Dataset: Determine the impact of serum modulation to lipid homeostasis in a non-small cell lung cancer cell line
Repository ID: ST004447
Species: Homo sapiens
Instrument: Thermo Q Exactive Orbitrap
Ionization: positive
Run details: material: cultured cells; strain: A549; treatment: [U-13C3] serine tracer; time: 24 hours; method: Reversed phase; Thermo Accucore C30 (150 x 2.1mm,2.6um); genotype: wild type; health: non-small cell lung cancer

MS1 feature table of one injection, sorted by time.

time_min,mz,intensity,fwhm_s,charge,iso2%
21.15,636.629,4.9e5,7,1,-
21.15,283.263,1.8e5,8,-,-
21.15,561.486,1.7e5,8,1,-
21.15,816.650,1.4e5,9,-,-
21.15,620.624,1.3e5,5,-,-
21.16,621.628,2.0e5,6,-,-
21.16,618.618,2.0e5,8,-,-
21.16,658.611,1.9e5,6,1,68
21.16,619.621,1.4e5,8,-,-
21.17,1142.367,1.5e5,6,1,-
21.18,685.435,9.3e4,124,-,-
21.19,384.193,9.4e4,105,-,-
21.20,812.698,5.1e5,6,1,-
21.22,817.656,2.5e5,7,-,-
21.22,517.509,2.1e5,26,1,-
21.22,369.351,9.4e4,12,-,-
21.22,879.709,9.0e4,8,-,-
21.24,1063.801,4.5e5,5,2,-
21.24,856.723,3.1e5,5,1,76
21.24,1063.302,2.1e5,5,-,-
21.24,880.712,1.2e5,8,-,-
21.25,694.634,4.5e5,8,1,-
21.25,820.726,4.0e5,13,1,-
21.26,634.650,1.4e5,6,1,-
21.29,885.714,1.6e5,20,-,-
21.30,607.566,6.2e5,6,1,-
21.30,587.585,1.6e5,5,1,-
21.30,689.569,1.6e5,9,1,-
21.30,856.680,1.4e5,10,-,-
21.31,341.305,3.4e5,8,1,-
21.31,673.574,2.8e5,11,1,-
21.31,633.582,1.1e5,9,-,-
21.31,339.289,1.1e5,13,-,-
21.31,663.532,9.8e4,6,-,-
21.31,572.523,9.6e4,23,-,-
21.32,676.660,2.9e5,6,-,-
21.33,313.274,5.6e5,6,1,-
21.33,678.667,4.6e5,6,1,-
21.33,677.664,2.2e5,7,-,-
21.33,369.336,1.8e5,6,-,-
21.33,626.609,1.5e5,7,-,-
21.33,523.490,1.5e5,65,-,-
21.34,565.557,6.0e5,5,1,-
21.34,660.655,1.2e5,6,1,-
21.34,575.550,1.1e5,21,-,-
21.34,857.682,1.0e5,6,-,-
21.34,631.563,1.0e5,9,-,-
21.34,658.651,9.4e4,6,-,-
21.35,700.648,1.8e5,6,1,-
21.35,608.635,1.3e5,6,1,-
21.35,621.523,1.1e5,7,-,-
21.35,659.653,8.5e4,5,-,-
21.36,609.583,1.2e5,7,-,-
21.37,832.725,1.9e5,14,-,-
21.37,551.483,1.2e5,187,-,-
21.38,829.716,5.3e5,16,1,81
21.38,858.694,2.2e5,30,-,-
21.38,1216.385,1.3e5,5,1,103
21.38,720.650,1.2e5,14,-,-
21.38,724.661,9.1e4,4,-,-
21.39,1100.811,4.7e5,5,2,-
21.40,884.710,2.6e5,19,-,-
21.40,1100.312,1.9e5,6,-,-
21.40,733.554,1.0e5,12,-,-
21.41,842.736,2.1e5,4,1,-
21.41,840.729,1.6e5,6,1,-
21.42,864.716,8.8e4,3,-,-
21.42,540.516,8.6e4,77,-,-
21.43,788.894,9.7e4,5,1,-
21.43,549.543,8.7e4,12,-,-
21.43,698.644,1.1e5,12,-,-
21.44,830.664,4.8e5,8,1,-
21.44,854.652,1.3e5,9,1,-
21.44,1324.271,1.0e5,3,1,76
21.45,690.607,1.5e5,5,-,-
21.45,859.698,1.4e5,29,-,-
21.45,614.624,1.0e5,5,-,-
21.45,762.594,9.1e4,14,-,-
21.46,616.630,1.4e5,5,1,-
21.46,854.700,1.3e5,27,1,-
21.46,606.601,1.2e5,16,-,-
21.46,688.600,1.0e5,5,-,-
21.46,697.708,9.5e4,4,-,-
21.46,821.851,8.7e4,11,-,-
21.48,733.553,1.2e5,10,-,-
21.48,549.523,8.9e4,14,-,-
21.49,820.848,1.5e5,8,-,-
21.50,605.598,2.6e5,22,-,-
21.51,1137.319,2.2e5,5,2,-
21.51,882.685,1.3e5,7,-,-
21.52,737.572,1.9e5,6,1,-
21.52,290.159,9.6e4,207,-,-
21.54,554.551,1.1e5,14,-,-
21.54,619.596,9.1e4,105,-,-
21.55,716.622,2.3e5,7,1,-
21.56,702.594,2.5e5,7,1,-
21.57,744.653,5.3e5,6,1,11
21.57,737.551,4.5e5,6,1,-
21.57,800.715,1.2e5,5,-,-
21.58,1291.405,1.3e5,6,1,70
21.58,676.661,1.2e5,5,-,-
21.58,677.664,9.5e4,5,-,-
21.59,1290.404,9.7e4,5,-,-
21.59,678.666,8.8e4,6,-,-
21.60,801.658,9.3e4,8,-,-
21.61,838.691,9.3e4,7,-,-
21.62,796.702,4.5e5,7,1,-
21.62,1174.329,1.6e5,5,2,-
21.63,900.732,2.9e5,21,-,-
21.64,790.838,2.1e5,7,1,-
21.67,676.648,1.6e5,5,-,-
21.68,554.533,3.4e5,105,-,-
21.68,652.662,2.4e5,5,-,-
21.68,531.525,2.3e5,23,1,-
21.68,653.665,2.2e5,6,-,-
21.68,1390.974,1.5e5,13,1,36
21.68,505.496,1.5e5,16,-,-
21.72,946.726,1.4e5,12,-,-
21.73,537.507,6.4e5,86,1,-
21.76,843.731,4.2e5,19,1,82
21.76,1211.338,1.2e5,5,-,-
21.77,1211.839,3.2e5,6,2,-
21.77,664.660,2.5e5,6,-,-
21.77,665.664,1.8e5,6,-,-
21.78,666.667,3.6e5,5,1,-
21.78,830.700,2.4e5,27,-,-
21.78,648.656,1.3e5,6,1,-
21.78,688.648,1.3e5,5,-,-
21.78,1364.423,9.8e4,4,1,102
21.79,646.649,9.8e4,5,-,-
21.81,831.702,1.1e5,26,-,-
21.82,874.717,3.2e5,28,-,-
21.82,804.684,9.5e4,24,-,-
21.84,311.294,1.8e5,8,-,-
21.84,283.263,1.6e5,9,-,-
21.85,846.695,6.7e5,22,-,-
21.85,589.517,3.1e5,8,1,-
21.85,702.609,1.6e5,6,-,-
21.86,722.666,7.5e5,8,1,10
21.86,727.620,2.1e5,9,1,-
21.86,562.577,1.3e5,27,-,-
21.86,423.383,1.0e5,6,-,-
21.87,1248.847,2.5e5,6,2,-
21.87,924.740,1.2e5,52,-,-
21.88,922.726,3.5e5,23,-,-
21.90,940.739,5.3e5,6,1,26
21.90,847.698,3.1e5,29,-,-
21.90,971.709,1.1e5,6,1,-
21.90,1248.347,1.1e5,5,-,-
21.91,923.729,2.3e5,18,-,-
21.92,717.600,1.3e5,8,1,-
21.93,561.573,3.1e5,30,-,-
21.94,848.701,1.0e5,18,-,-
21.95,670.635,2.6e5,8,1,-
21.96,675.590,9.3e4,7,-,-
21.97,862.895,9.8e4,16,1,-
21.98,611.598,1.6e5,9,-,-
21.98,903.662,1.1e5,5,1,-
21.99,887.689,4.6e5,6,1,22
21.99,636.665,3.0e5,5,1,-
22.01,1285.357,1.3e5,5,2,-
22.02,992.770,1.7e5,6,1,35
22.02,600.557,1.3e5,12,-,-
22.03,842.725,3.3e5,5,-,-
22.04,860.701,2.1e5,8,1,-
22.04,858.694,1.8e5,11,1,-
22.06,539.522,8.9e4,114,-,-
22.07,579.515,9.1e4,107,-,-
22.08,551.521,1.0e5,93,-,-
22.09,680.682,6.6e5,5,1,10
22.09,678.676,3.6e5,6,-,-
22.09,679.679,2.9e5,6,-,-
22.09,702.664,2.0e5,6,1,-
22.09,662.672,1.9e5,6,1,-
22.09,660.664,1.2e5,6,1,-
22.09,700.657,1.2e5,6,1,-
22.09,523.452,9.0e4,108,-,-
22.10,1392.989,9.6e4,15,1,-
22.11,1323.866,4.9e5,6,1,60
22.12,1326.865,1.4e5,5,-,-
22.12,916.739,1.3e5,10,1,-
22.12,1322.366,1.0e5,6,2,-
22.13,545.540,1.6e5,23,-,-
22.14,1324.367,5.7e5,5,2,-
22.14,942.754,4.9e5,7,1,23
22.14,1327.366,9.8e4,5,-,-
22.14,912.741,9.0e4,23,-,-
22.15,968.770,5.6e5,15,-,-
22.16,710.666,1.2e5,6,-,-
22.17,752.621,2.1e5,6,1,-
22.17,522.560,1.1e5,6,-,-
22.18,756.701,5.6e5,6,-,-
22.18,486.456,5.1e5,6,1,-
22.18,785.738,3.4e5,6,1,-
22.19,500.472,4.6e5,6,1,-
22.19,730.686,2.6e5,5,-,-
22.19,832.885,1.6e5,10,1,-
22.19,980.769,1.3e5,6,1,-
22.19,634.631,8.7e4,17,-,-
22.20,778.636,4.4e5,6,1,-
